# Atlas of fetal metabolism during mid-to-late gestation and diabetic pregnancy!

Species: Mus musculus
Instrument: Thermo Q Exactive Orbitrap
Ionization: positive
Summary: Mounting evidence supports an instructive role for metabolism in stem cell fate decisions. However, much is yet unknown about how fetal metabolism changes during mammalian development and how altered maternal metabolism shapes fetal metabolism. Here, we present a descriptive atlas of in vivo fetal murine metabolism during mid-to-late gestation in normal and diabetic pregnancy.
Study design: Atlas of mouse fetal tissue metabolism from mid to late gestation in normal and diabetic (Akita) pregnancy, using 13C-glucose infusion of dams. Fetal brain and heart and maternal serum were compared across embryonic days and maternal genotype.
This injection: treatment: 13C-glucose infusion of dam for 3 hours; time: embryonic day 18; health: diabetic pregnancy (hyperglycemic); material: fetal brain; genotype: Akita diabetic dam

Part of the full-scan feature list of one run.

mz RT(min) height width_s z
167.1541 0.18 1.7e4 37 -
300.1941 0.35 5.8e3 24 -
212.0646 0.46 2.5e4 24 -
230.1172 0.52 4.2e3 51 -
260.1488 0.57 3.8e3 17 -
158.1731 0.63 5.8e3 41 -
186.9522 0.63 4.3e3 34 -
408.3672 0.68 4.6e3 47 -
268.1033 0.68 4.3e3 37 -
171.1374 0.74 2.1e4 61 -
212.1149 0.74 1.3e4 30 -
104.0744 0.74 3.9e3 27 -
247.2263 0.80 4.3e3 37 -
171.1200 0.86 7.6e3 44 -
294.1328 0.86 4.5e3 37 -
212.1800 0.91 2.7e4 24 -
118.0520 0.91 5.9e3 24 -
200.9678 0.91 4.5e3 51 -
278.0835 0.91 4.5e3 58 -
333.1887 0.91 4.2e3 20 -
119.0856 0.91 3.7e3 20 -
212.0114 0.97 6.4e4 24 -
212.1739 0.97 4.5e4 13 -
627.1139 0.97 5.5e3 41 -
184.1331 0.97 5.0e3 48 -
140.0704 0.97 4.7e3 34 -
89.0713 0.97 4.4e3 20 -
280.1536 0.97 4.3e3 27 -
174.1487 0.97 4.3e3 54 -
118.1005 1.03 6.7e3 58 -
228.0063 1.03 4.7e3 58 -
135.1166 1.03 4.7e3 24 -
147.0802 1.08 5.3e3 65 -
234.1157 1.08 4.6e3 51 -
299.1596 1.08 4.5e3 27 -
234.0382 1.14 5.0e3 58 -
213.0646 1.14 4.6e3 61 -
421.1987 1.14 4.2e3 41 -
207.1335 1.19 5.2e3 27 -
194.1537 1.19 4.6e3 27 -
241.1442 1.19 4.0e3 20 -
335.1568 1.25 6.6e3 58 -
262.1232 1.25 6.4e3 17 -
134.0810 1.25 5.3e3 44 -
212.1291 1.31 9.6e4 47 -
212.1761 1.31 8.3e4 71 -
509.2782 1.36 2.3e5 15 -
212.0153 1.36 5.9e4 10 -
400.2433 1.41 1.5e5 227 -
383.2167 1.41 7.2e4 46 -
330.1694 1.41 5.6e4 9 -
902.5763 1.47 2.3e5 18 1
812.5432 1.47 2.1e5 25 -
672.3417 1.47 1.8e5 21 -
84.3959 1.47 1.8e5 12 -
536.1646 1.47 1.7e5 15 -
72.7029 1.47 1.3e5 12 -
621.3083 1.47 1.2e5 18 -
732.3311 1.47 9.4e4 27 -
775.5453 1.47 9.2e4 18 -
452.3941 1.51 2.3e5 18 -
726.5049 1.51 2.3e5 15 -
526.4307 1.51 2.2e5 22 -
447.3462 1.51 2.2e5 18 -
766.5349 1.51 2.1e5 18 -
718.5732 1.51 2.1e5 21 -
452.3209 1.51 2.0e5 24 -
794.6033 1.51 2.0e5 22 -
89.6180 1.51 1.9e5 22 -
570.4565 1.51 1.9e5 15 -
485.2890 1.51 1.9e5 22 -
740.5203 1.51 1.7e5 25 -
391.2836 1.51 1.7e5 18 -
376.3413 1.51 1.7e5 18 -
89.8419 1.51 1.6e5 18 -
87.0628 1.51 1.6e5 22 -
720.5516 1.51 1.5e5 15 -
724.5268 1.51 1.5e5 27 -
854.5673 1.51 1.4e5 18 -
557.5039 1.51 1.4e5 15 -
109.1013 1.51 1.4e5 33 -
496.4200 1.51 1.4e5 27 -
85.3957 1.51 1.3e5 12 -
700.4897 1.51 1.3e5 21 -
370.2766 1.51 1.2e5 30 -
300.6998 1.51 1.1e5 12 -
716.5211 1.51 1.1e5 12 -
87.3992 1.51 1.0e5 18 -
762.5045 1.51 1.0e5 15 -
311.3050 1.51 1.0e5 46 -
78.3910 1.51 1.0e5 18 -
614.4824 1.51 9.4e4 25 -
86.7273 1.51 8.9e4 12 -
84.0607 1.51 8.7e4 12 -
84.7315 1.51 8.1e4 18 -
90.0658 1.51 7.8e4 12 -
664.4586 1.51 7.6e4 18 -
420.3183 1.51 6.8e4 15 -
746.5677 1.56 2.3e5 27 1
282.3038 1.56 2.3e5 15 -
